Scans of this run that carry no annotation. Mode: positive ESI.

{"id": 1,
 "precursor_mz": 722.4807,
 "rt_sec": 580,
 "peaks": [[595.4702,100],[596.4774,49],[335.2594,30],[261.2158,23],[135.1146,16],[599.4301,15],[597.4716,13],[578.5097,10],[159.1137,9],[155.0066,8],[81.0684,7],[577.5135,7],[133.0983,7],[161.1256,6],[183.0397,6],[173.1292,6],[121.0986,5],[595.3943,5]]}

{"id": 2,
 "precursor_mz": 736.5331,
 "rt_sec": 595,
 "peaks": [[736.5331,100],[554.5146,2],[282.2773,1],[572.5275,1],[482.3053,1],[555.5172,1],[164.0068,1],[556.4672,1],[597.4896,1]]}

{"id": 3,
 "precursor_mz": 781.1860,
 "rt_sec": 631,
 "peaks": [[184.0718,100],[781.1882,65],[595.4716,7],[778.5419,5],[284.8141,5],[597.4876,5],[146.9786,4],[355.0768,4]]}

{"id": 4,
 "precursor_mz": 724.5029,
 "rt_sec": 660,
 "peaks": [[597.4863,100],[598.4919,43],[599.4924,12],[261.2182,11],[263.2357,8],[337.2730,8],[109.0997,8],[148.9945,8],[595.4727,7],[183.0392,6],[335.2540,6],[149.1297,5],[147.1120,5],[596.4728,4],[93.0710,4],[95.0839,4]]}

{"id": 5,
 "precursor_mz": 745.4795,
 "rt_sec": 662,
 "peaks": [[148.9954,100],[745.4792,68],[619.4695,68],[620.4734,36],[597.4874,25],[742.4425,11],[598.4858,11],[621.4756,9],[467.2552,8],[465.2319,8],[743.4523,6],[637.4830,5],[617.4555,5],[599.5029,4],[167.0069,4],[263.2371,3],[135.1139,3],[638.4799,3]]}

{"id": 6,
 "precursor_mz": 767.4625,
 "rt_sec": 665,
 "peaks": [[767.4620,100],[323.1966,9],[325.2126,8],[465.2350,8],[765.4473,7],[487.2170,6],[489.2324,6],[170.9773,5],[467.2552,4],[488.2281,3],[80.9484,3]]}

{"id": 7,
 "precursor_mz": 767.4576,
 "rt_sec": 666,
 "peaks": [[767.4603,100],[489.2302,10],[765.4426,7],[487.2155,7],[323.1925,6],[325.2071,6],[467.2514,6],[465.2297,5],[326.2108,4]]}

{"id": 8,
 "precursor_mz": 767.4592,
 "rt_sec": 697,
 "peaks": [[767.4603,100],[639.4973,18],[489.2373,7],[640.5092,7],[487.2162,7],[465.2266,6],[323.1906,6],[765.4890,6],[467.2511,5],[325.2092,5],[765.4401,4],[488.2110,3]]}

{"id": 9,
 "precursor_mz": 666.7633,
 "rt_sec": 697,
 "peaks": [[666.7682,100],[663.4606,10]]}

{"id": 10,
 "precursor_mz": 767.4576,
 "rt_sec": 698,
 "peaks": [[767.4610,100],[639.5013,12],[323.1938,11],[325.2091,9],[487.2183,9],[640.4999,8],[465.2375,7],[489.2315,6],[765.4930,4],[467.2505,4],[613.4889,4],[468.2506,4],[216.9206,3],[170.9758,3],[488.2287,3]]}

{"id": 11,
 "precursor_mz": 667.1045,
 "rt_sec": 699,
 "peaks": [[667.1044,100],[158.9623,8],[651.7693,7]]}

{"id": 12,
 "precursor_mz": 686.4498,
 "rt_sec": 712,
 "peaks": [[686.4501,100],[226.9486,10],[158.9595,10],[671.4523,6],[683.9487,4],[671.1306,4]]}

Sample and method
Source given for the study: food metagenome
MS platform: maXis
Study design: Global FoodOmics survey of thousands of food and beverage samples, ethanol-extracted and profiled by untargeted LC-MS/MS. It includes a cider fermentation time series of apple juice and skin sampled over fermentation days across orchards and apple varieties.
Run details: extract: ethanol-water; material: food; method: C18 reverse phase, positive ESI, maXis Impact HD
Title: GFOP - Food - Plate1-26;28
